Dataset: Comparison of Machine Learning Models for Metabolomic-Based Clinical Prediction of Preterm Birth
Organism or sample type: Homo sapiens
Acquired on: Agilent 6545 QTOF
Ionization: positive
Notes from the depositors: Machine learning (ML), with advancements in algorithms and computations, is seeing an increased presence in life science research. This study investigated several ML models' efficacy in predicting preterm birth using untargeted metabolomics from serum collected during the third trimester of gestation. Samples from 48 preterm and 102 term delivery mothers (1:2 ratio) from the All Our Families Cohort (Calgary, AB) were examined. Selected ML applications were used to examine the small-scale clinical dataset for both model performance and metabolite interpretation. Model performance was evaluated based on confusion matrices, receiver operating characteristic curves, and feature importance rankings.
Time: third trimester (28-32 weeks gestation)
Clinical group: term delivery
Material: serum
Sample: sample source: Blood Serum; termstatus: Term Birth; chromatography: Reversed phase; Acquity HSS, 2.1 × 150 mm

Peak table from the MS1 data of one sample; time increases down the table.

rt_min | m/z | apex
9.30 | 305.207 | 2.2e3
9.30 | 385.764 | 1.4e3
9.30 | 464.356 | 1.3e3
9.30 | 375.751 | 1.0e3
9.30 | 596.435 | 4.0e3
9.30 | 569.378 | 9.7e2
9.31 | 381.260 | 3.9e3
9.31 | 552.409 | 3.6e3
9.31 | 279.098 | 3.3e3
9.31 | 351.155 | 1.9e3
9.31 | 314.340 | 1.1e3
9.31 | 211.132 | 1.0e3
9.31 | 295.189 | 4.7e3
9.31 | 330.226 | 2.5e3
9.31 | 313.200 | 2.2e3
9.31 | 571.354 | 2.0e3
9.31 | 325.197 | 1.3e3
9.31 | 358.258 | 1.0e3
9.32 | 508.382 | 2.5e3
9.32 | 425.285 | 1.9e3
9.32 | 754.498 | 1.1e3
9.32 | 679.458 | 1.0e3
9.32 | 275.625 | 9.5e2
9.33 | 426.341 | 9.8e2
9.33 | 104.106 | 9.5e2
9.33 | 418.242 | 9.7e2
9.35 | 431.296 | 6.1e3
9.35 | 549.341 | 2.7e3
9.35 | 115.963 | 1.1e3
9.35 | 470.315 | 1.1e3
9.35 | 482.322 | 1.1e3
9.36 | 710.472 | 2.0e3
9.37 | 704.513 | 2.4e3
9.37 | 366.229 | 1.1e3
9.37 | 326.195 | 4.8e3
9.38 | 546.863 | 2.2e3
9.38 | 629.396 | 9.5e2
9.38 | 709.469 | 6.2e3
9.39 | 415.210 | 6.1e3
9.39 | 453.166 | 2.7e3
9.39 | 231.158 | 1.2e3
9.39 | 851.394 | 9.6e2
9.40 | 524.850 | 3.3e3
9.41 | 353.228 | 1.3e3
9.41 | 527.328 | 3.4e3
9.42 | 329.207 | 2.7e3
9.43 | 349.197 | 2.2e3
9.43 | 186.185 | 1.9e3
9.44 | 291.155 | 1.6e3
9.44 | 91.007 | 1.3e3
9.44 | 276.195 | 4.4e3
9.44 | 298.200 | 2.1e3
9.45 | 503.339 | 2.0e3
9.46 | 485.145 | 3.1e3
9.46 | 391.187 | 1.1e3
9.47 | 502.838 | 4.1e3
9.47 | 478.291 | 2.5e3
9.47 | 337.161 | 1.4e3
9.47 | 660.487 | 2.9e3
9.47 | 281.173 | 2.2e3
9.47 | 393.187 | 1.5e3
9.47 | 500.360 | 1.0e3
9.48 | 505.314 | 5.1e3
9.48 | 513.244 | 1.5e3
9.48 | 325.176 | 1.2e3
9.48 | 607.384 | 9.8e2
9.48 | 69.994 | 4.5e3
9.49 | 480.824 | 4.6e3
9.49 | 337.103 | 2.7e3
9.49 | 387.270 | 2.3e3
9.49 | 333.166 | 1.4e3
9.49 | 184.985 | 1.3e3
9.50 | 323.217 | 9.4e2
9.51 | 478.346 | 1.1e3
9.51 | 319.224 | 9.4e2
9.51 | 483.303 | 5.1e3
9.51 | 502.291 | 1.9e3
9.52 | 359.218 | 2.9e3
9.52 | 346.132 | 3.9e3
9.52 | 288.633 | 2.0e3
9.52 | 332.137 | 1.2e3
9.52 | 604.289 | 1.2e3
9.52 | 208.133 | 1.0e3
9.52 | 283.187 | 9.8e2
9.53 | 368.114 | 3.6e3
9.53 | 317.171 | 2.9e3
9.53 | 610.307 | 2.7e3
9.53 | 483.804 | 2.4e3
9.53 | 239.127 | 1.4e3
9.53 | 887.445 | 1.6e3
9.53 | 287.632 | 1.5e3
9.53 | 627.297 | 1.4e3
9.53 | 539.312 | 1.3e3
9.53 | 287.129 | 1.0e3
9.54 | 481.326 | 2.1e3
9.54 | 279.156 | 3.2e3
9.54 | 260.639 | 1.5e3
9.54 | 644.401 | 1.1e3
9.54 | 104.106 | 1.1e3
9.55 | 641.923 | 1.2e3
9.56 | 590.319 | 2.7e3
9.57 | 568.337 | 4.3e3
9.57 | 616.461 | 3.2e3
9.57 | 620.412 | 1.3e3
9.57 | 292.148 | 1.2e3
9.57 | 209.153 | 1.1e3
9.58 | 357.277 | 3.2e3
9.58 | 200.200 | 1.4e3
9.58 | 291.646 | 4.7e3
9.59 | 373.197 | 4.0e3
9.59 | 622.889 | 1.2e3
9.60 | 461.289 | 6.0e3
9.60 | 458.811 | 4.8e3
9.60 | 619.910 | 1.7e3
9.60 | 365.190 | 1.1e3
9.60 | 124.087 | 1.0e3
9.61 | 622.388 | 1.8e3
9.61 | 600.877 | 1.5e3
9.61 | 456.333 | 1.3e3
9.62 | 459.313 | 2.3e3
9.62 | 597.897 | 2.3e3
9.62 | 437.300 | 2.1e3
9.62 | 347.181 | 1.6e3
9.62 | 359.237 | 9.7e2
9.63 | 70.991 | 2.1e3
9.63 | 245.153 | 1.5e3
9.64 | 600.375 | 2.6e3
9.64 | 481.275 | 1.9e3
9.64 | 434.321 | 1.0e3
9.64 | 439.276 | 5.4e3
9.64 | 500.273 | 5.2e3
9.64 | 258.623 | 3.3e3
9.64 | 313.096 | 1.6e3
9.64 | 311.125 | 1.3e3
9.64 | 445.197 | 1.0e3
9.65 | 335.218 | 2.8e3
9.65 | 548.273 | 2.2e3
9.65 | 282.623 | 1.6e3
9.65 | 436.798 | 4.6e3
9.65 | 453.244 | 3.8e3
9.65 | 572.435 | 3.2e3
9.65 | 295.189 | 2.4e3
9.66 | 425.213 | 5.2e3
9.66 | 578.363 | 2.6e3
9.66 | 435.197 | 1.0e3
9.67 | 140.068 | 4.3e3
9.67 | 524.273 | 3.4e3
9.67 | 270.623 | 1.9e3
9.67 | 598.399 | 1.5e3
9.67 | 334.197 | 1.4e3
9.67 | 293.150 | 1.2e3
9.67 | 573.437 | 9.4e2
9.68 | 575.884 | 3.0e3
9.68 | 627.297 | 2.3e3
9.68 | 678.294 | 9.6e2
9.68 | 855.563 | 2.0e3
9.69 | 303.646 | 2.2e3
9.69 | 483.246 | 1.2e3
9.69 | 604.290 | 2.9e3
9.69 | 558.292 | 2.4e3
9.69 | 835.979 | 1.3e3
9.69 | 619.255 | 1.2e3
9.69 | 850.607 | 1.0e3
9.69 | 294.205 | 9.3e2
9.70 | 288.633 | 6.7e3
9.70 | 289.631 | 2.6e3
9.70 | 547.297 | 2.6e3
9.70 | 550.301 | 2.0e3
9.70 | 564.306 | 1.2e3
9.70 | 798.977 | 4.6e3
9.70 | 287.632 | 4.4e3
9.70 | 548.298 | 3.4e3
9.70 | 271.658 | 1.1e3
9.71 | 287.130 | 2.8e3
9.71 | 546.795 | 2.1e3
9.71 | 651.426 | 1.2e3
9.71 | 807.964 | 1.2e3
9.72 | 200.200 | 3.6e3
9.72 | 810.978 | 2.2e3
9.73 | 813.986 | 4.4e3
9.73 | 607.400 | 1.9e3
9.73 | 559.295 | 1.8e3
9.73 | 602.445 | 1.1e3
9.73 | 558.793 | 9.7e2
9.73 | 822.976 | 9.3e2
9.73 | 563.311 | 2.1e3
9.73 | 560.297 | 1.8e3
9.73 | 825.985 | 1.8e3
9.74 | 563.374 | 2.8e3
9.74 | 300.633 | 2.1e3
9.74 | 562.301 | 9.8e2
9.74 | 811.537 | 3.3e3
9.74 | 558.419 | 1.9e3
9.75 | 634.307 | 2.1e3
9.75 | 299.632 | 1.1e3
9.75 | 519.348 | 4.0e3
9.75 | 628.293 | 1.2e3
9.76 | 514.393 | 2.6e3
9.76 | 277.236 | 9.5e2
9.76 | 475.323 | 5.2e3
